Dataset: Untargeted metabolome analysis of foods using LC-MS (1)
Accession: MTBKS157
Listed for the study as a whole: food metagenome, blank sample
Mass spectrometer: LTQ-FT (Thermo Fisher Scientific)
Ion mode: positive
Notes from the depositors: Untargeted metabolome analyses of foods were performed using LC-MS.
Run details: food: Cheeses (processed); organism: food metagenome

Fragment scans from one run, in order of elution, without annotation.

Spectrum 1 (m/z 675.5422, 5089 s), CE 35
m/z (Th): 294.144,304.978,393.992,486.466,535.583,570.036,571.366,578.472,579.916,581.804,582.867,593.472,610.903,616.591,632.456,653.786,657.448,658.622
height: 0.07,0.09,0.06,0.04,0.61,0.06,0.20,0.06,0.05,0.05,0.12,0.04,0.08,0.05,0.18,0.04,0.35,1.00

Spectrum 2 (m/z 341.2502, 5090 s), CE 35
m/z (Th): 135.050,231.016,247.215,323.274
height: 0.04,0.05,0.05,1.00

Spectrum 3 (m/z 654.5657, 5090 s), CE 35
m/z (Th): 355.378,356.393,381.315,382.427,383.381,384.187,409.500,410.374,549.731,550.500,637.733,638.609
height: 0.49,0.60,0.07,0.07,0.19,0.12,0.12,0.24,0.20,1.00,0.15,0.09

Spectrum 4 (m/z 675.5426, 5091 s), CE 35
m/z (Th): 338.309,339.279,359.403,366.258,405.402,507.342,535.554,587.286,599.854,623.078,629.524,639.645,657.744,658.766
height: 0.52,0.18,0.50,0.18,0.11,0.12,1.00,0.23,0.80,0.27,0.31,0.39,0.52,0.91

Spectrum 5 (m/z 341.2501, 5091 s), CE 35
m/z (Th): 231.181,323.303
height: 0.05,1.00

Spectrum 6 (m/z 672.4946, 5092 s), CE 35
m/z (Th): 267.120,336.361,337.282,463.033,547.563,551.337,654.804
height: 0.05,1.00,0.51,0.08,0.11,0.13,0.16

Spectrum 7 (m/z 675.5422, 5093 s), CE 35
m/z (Th): 337.391,339.698,365.434,447.536,506.364,515.113,533.373,543.987,584.127,588.097,592.961,598.434,629.310,644.463,645.366,647.273,657.582
height: 0.13,0.06,0.11,0.08,0.11,0.05,0.05,0.08,0.18,0.27,0.07,0.06,0.09,0.16,0.09,0.12,1.00

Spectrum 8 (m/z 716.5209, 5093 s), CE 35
m/z (Th): 573.942,575.432,699.343
height: 0.06,1.00,0.10

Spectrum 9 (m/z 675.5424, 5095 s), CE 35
m/z (Th): 341.135,345.174,368.337,372.206,397.439,403.676,417.226,418.785,492.603,518.877,583.948,598.393,615.891,622.739,638.998,640.078,656.449,657.517
height: 0.05,0.06,0.08,0.05,0.11,0.06,0.08,0.06,0.17,0.30,0.08,0.14,0.06,0.10,0.11,0.18,0.14,1.00

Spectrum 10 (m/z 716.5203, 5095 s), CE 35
m/z (Th): 574.432,575.596
height: 0.11,1.00

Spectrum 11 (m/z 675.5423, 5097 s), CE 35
m/z (Th): 336.396,337.123,428.249,534.620,549.743,553.380,568.766,577.757,583.511,598.521,613.822,616.234,629.149,630.191,639.293,657.324,658.268,659.654,663.081,666.299
height: 0.07,0.04,0.14,0.12,0.16,0.05,0.17,0.05,0.05,0.06,0.33,0.26,0.11,0.22,0.05,1.00,0.14,0.15,0.30,0.20

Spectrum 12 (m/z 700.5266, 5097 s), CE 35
m/z (Th): 337.290,364.302,523.488,670.657,682.477
height: 0.38,1.00,0.06,0.07,0.20

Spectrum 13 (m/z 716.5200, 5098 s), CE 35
m/z (Th): 574.295,575.583,699.114
height: 0.17,1.00,0.07

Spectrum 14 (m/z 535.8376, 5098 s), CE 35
m/z (Th): 235.109,268.864,271.186,276.063,293.979,363.147,389.852,409.147,417.326,431.183,449.251,453.890,461.137,462.397,476.431,486.002,499.177,502.839,514.563,515.305,517.054,518.845
height: 0.14,0.27,0.24,0.17,0.21,0.21,0.79,0.19,0.48,0.35,0.25,0.15,0.55,0.26,0.34,0.14,0.23,0.33,1.00,0.36,0.64,0.23

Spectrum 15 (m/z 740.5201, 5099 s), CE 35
m/z (Th): 599.513
height: 1.00

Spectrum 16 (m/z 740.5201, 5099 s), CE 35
m/z (Th): 601.483
height: 1.00

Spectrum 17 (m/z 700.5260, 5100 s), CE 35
m/z (Th): 364.273,523.584,528.444,682.617
height: 1.00,0.04,0.05,0.06

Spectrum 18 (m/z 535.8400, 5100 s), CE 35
m/z (Th): 183.987,194.885,235.255,339.323,350.360,432.904,434.819,441.209,446.341,453.913,461.456,493.474,494.314,506.519,517.823,518.431,526.209
height: 0.36,0.13,0.21,0.40,0.17,1.00,0.27,0.19,0.21,0.62,0.16,0.56,0.26,0.27,0.61,0.21,0.44

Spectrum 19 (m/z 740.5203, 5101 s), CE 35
m/z (Th): 599.534
height: 1.00

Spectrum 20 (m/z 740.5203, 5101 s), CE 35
m/z (Th): 601.475
height: 1.00

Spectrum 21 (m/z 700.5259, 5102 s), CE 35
m/z (Th): 337.383,364.311,682.608
height: 0.17,1.00,0.10

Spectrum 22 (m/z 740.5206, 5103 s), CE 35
m/z (Th): 599.577
height: 1.00

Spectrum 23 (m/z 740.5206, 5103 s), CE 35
m/z (Th): 601.445
height: 1.00

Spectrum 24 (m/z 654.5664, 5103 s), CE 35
m/z (Th): 355.317,383.343,409.414,489.079,514.479,521.487,549.574,637.457
height: 0.74,0.13,0.44,0.05,0.05,0.05,1.00,0.18

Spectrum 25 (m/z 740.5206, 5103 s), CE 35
m/z (Th): 599.779,600.636
height: 0.24,1.00

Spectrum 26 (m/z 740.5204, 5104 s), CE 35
m/z (Th): 599.462,600.522
height: 0.12,1.00

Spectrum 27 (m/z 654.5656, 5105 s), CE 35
m/z (Th): 355.356,381.289,383.402,409.391,549.531,637.451
height: 1.00,0.07,0.15,0.43,0.79,0.20

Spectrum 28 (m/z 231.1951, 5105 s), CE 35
m/z (Th): 71.790,85.833,131.959,142.931,213.148,214.337
height: 0.13,0.10,0.05,0.05,1.00,0.07

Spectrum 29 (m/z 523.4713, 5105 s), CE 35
m/z (Th): 211.050,239.158,311.054,379.411,410.326,433.196,434.721,477.295,497.771,501.812,505.292
height: 0.90,0.63,0.09,0.12,0.38,0.14,0.16,0.30,0.12,0.41,1.00

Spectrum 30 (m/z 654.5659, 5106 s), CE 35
m/z (Th): 355.330,381.440,383.471,409.409,521.389,549.594,636.426,637.490
height: 1.00,0.06,0.17,0.38,0.06,0.83,0.08,0.14

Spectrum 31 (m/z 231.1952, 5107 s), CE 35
m/z (Th): 72.023,132.148,134.106,141.020,143.996,184.967,202.983,213.112
height: 0.08,0.05,0.07,0.05,0.23,0.09,0.13,1.00

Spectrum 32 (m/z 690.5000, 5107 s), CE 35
m/z (Th): 232.278,501.099,549.425
height: 0.07,0.08,1.00

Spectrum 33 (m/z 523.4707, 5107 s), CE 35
m/z (Th): 338.523,484.930,492.405,505.340
height: 1.00,0.57,0.83,0.44

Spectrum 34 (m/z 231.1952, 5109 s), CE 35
m/z (Th): 72.037,132.018,140.912,162.056,185.163,189.234,213.001,214.096
height: 0.12,0.12,0.24,0.04,0.23,0.07,1.00,0.08

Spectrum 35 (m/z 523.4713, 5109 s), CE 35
m/z (Th): 151.150,211.041,238.164,239.293,257.307,263.047,277.900,319.310,336.783,377.149,382.439,390.075,411.034,416.488,423.346,444.862,451.199,463.458,488.481,505.328,506.138,511.740
height: 0.17,1.00,0.13,0.51,0.08,0.09,0.08,0.08,0.08,0.08,0.09,0.17,0.23,0.20,0.14,0.15,0.17,0.10,0.09,0.91,0.22,0.11

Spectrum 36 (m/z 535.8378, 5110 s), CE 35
m/z (Th): 381.468,386.413,423.801,459.204,494.405,495.025,517.573
height: 0.16,0.35,0.22,0.12,0.13,0.22,1.00

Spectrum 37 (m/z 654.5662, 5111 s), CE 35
m/z (Th): 248.204,355.345,356.303,384.461,409.357,410.416,549.584,550.579,595.385,637.793,638.487,643.611
height: 0.04,0.54,0.49,0.17,0.35,0.28,0.11,1.00,0.15,0.05,0.16,0.15

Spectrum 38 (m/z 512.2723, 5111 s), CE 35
m/z (Th): 257.035,273.820,369.125,389.435,406.176,411.244,431.492,443.687,444.867,452.823,455.174,466.298,469.005,476.200,480.997,495.233,505.958
height: 0.15,0.31,0.20,1.00,0.46,0.69,0.44,0.53,0.19,0.42,0.63,0.34,0.30,0.29,0.63,0.37,0.28

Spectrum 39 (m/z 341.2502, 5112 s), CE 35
m/z (Th): 135.103,231.014,247.243,323.336
height: 0.04,0.05,0.09,1.00

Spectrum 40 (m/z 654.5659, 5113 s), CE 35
m/z (Th): 355.244,356.347,381.341,383.858,409.465,522.711,549.907,550.611,567.509,637.156,637.764,638.383
height: 0.67,0.95,0.10,0.12,0.20,0.07,0.32,1.00,0.07,0.11,0.07,0.25

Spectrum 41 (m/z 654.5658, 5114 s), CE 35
m/z (Th): 353.244,355.314,356.261,381.406,382.435,383.419,384.400,409.401,410.357,513.351,549.656,550.584,632.121,636.950,637.685,638.565
height: 0.08,0.88,0.74,0.15,0.17,0.07,0.14,0.31,0.43,0.04,0.31,1.00,0.04,0.12,0.25,0.21

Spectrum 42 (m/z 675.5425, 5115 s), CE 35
m/z (Th): 337.298,364.389,383.040,421.803,497.196,501.400,535.552,561.047,584.124,584.752,588.669,623.082,630.235,643.157,657.534,658.479,659.149,662.361
height: 0.14,0.13,0.25,0.04,0.26,0.14,0.72,0.22,0.22,0.20,0.35,0.12,0.34,0.36,0.29,1.00,0.30,0.06

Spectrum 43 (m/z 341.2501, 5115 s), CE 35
m/z (Th): 135.101,231.116,247.181,323.277
height: 0.06,0.04,0.06,1.00

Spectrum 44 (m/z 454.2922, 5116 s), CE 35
m/z (Th): 313.319,363.908,393.183,436.251
height: 0.39,0.10,0.05,1.00

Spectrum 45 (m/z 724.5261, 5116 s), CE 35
m/z (Th): 337.418,361.218,362.333,363.395,364.432,365.388,390.323,392.484,549.500,585.594,707.578,708.460
height: 0.15,0.04,0.06,0.07,0.34,0.17,1.00,0.04,0.12,0.08,0.05,0.13

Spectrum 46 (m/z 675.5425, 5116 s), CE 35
m/z (Th): 468.477,530.337,535.660,584.232,605.772,618.200,631.861,646.125,657.364,658.369
height: 0.25,0.08,0.38,0.30,0.22,0.14,0.17,0.25,1.00,0.88

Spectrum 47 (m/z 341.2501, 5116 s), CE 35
m/z (Th): 323.303
height: 1.00

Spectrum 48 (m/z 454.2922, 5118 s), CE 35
m/z (Th): 313.358,363.861,436.197
height: 0.46,0.06,1.00

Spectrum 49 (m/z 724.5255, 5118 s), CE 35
m/z (Th): 361.229,364.300,583.383,706.469
height: 0.22,1.00,0.05,0.09

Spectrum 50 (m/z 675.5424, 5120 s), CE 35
m/z (Th): 339.320,393.151,447.323,500.273,534.272,536.963,601.375,622.152,639.145,640.837,657.693,658.378
height: 0.14,0.24,0.27,0.16,0.51,0.53,0.19,0.16,0.18,0.23,1.00,0.05

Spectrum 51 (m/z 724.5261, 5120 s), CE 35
m/z (Th): 361.341,364.421,706.611
height: 0.18,1.00,0.11

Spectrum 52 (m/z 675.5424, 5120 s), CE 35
m/z (Th): 246.145,293.229,399.878,409.084,450.481,494.755,517.497,535.488,568.163,572.241,584.235,584.940,658.341,665.392
height: 0.08,0.09,0.12,0.04,0.05,0.06,0.11,0.65,0.09,0.11,0.07,0.30,1.00,0.07

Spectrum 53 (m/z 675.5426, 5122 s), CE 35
m/z (Th): 336.760,338.224,339.034,362.053,363.922,409.259,413.170,446.936,458.663,523.698,531.902,587.353,589.957,591.270,593.940,598.249,628.876,637.566,644.488,657.458,658.073,666.694
height: 0.37,0.31,0.09,0.11,0.14,0.20,0.12,0.17,0.13,0.11,0.14,0.09,0.18,0.14,0.35,0.43,0.08,0.29,0.08,1.00,0.32,0.48

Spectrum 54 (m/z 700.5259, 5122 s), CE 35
m/z (Th): 337.308,364.386,682.537
height: 0.25,1.00,0.13

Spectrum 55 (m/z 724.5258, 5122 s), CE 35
m/z (Th): 266.272,361.392,364.394,706.449
height: 0.14,0.24,1.00,0.17

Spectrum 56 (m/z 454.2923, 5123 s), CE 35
m/z (Th): 313.272,314.330,436.163,437.192
height: 0.18,0.45,0.34,1.00

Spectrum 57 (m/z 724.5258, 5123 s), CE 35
m/z (Th): 337.399,361.293,362.315,363.352,364.352,365.404,366.381,388.336,390.352,585.591,707.928,708.640
height: 0.14,0.06,0.07,0.09,0.33,0.25,0.07,0.08,1.00,0.18,0.07,0.13

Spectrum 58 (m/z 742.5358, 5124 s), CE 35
m/z (Th): 601.577
height: 1.00

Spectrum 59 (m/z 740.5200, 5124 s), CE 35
m/z (Th): 599.527
height: 1.00

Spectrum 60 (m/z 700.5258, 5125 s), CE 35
m/z (Th): 266.334,337.317,364.284,682.594
height: 0.07,0.18,1.00,0.10

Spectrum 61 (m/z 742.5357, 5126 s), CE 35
m/z (Th): 601.484
height: 1.00

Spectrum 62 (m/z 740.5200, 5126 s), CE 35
m/z (Th): 599.591
height: 1.00

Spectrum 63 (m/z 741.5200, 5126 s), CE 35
m/z (Th): 599.498,600.595
height: 0.27,1.00
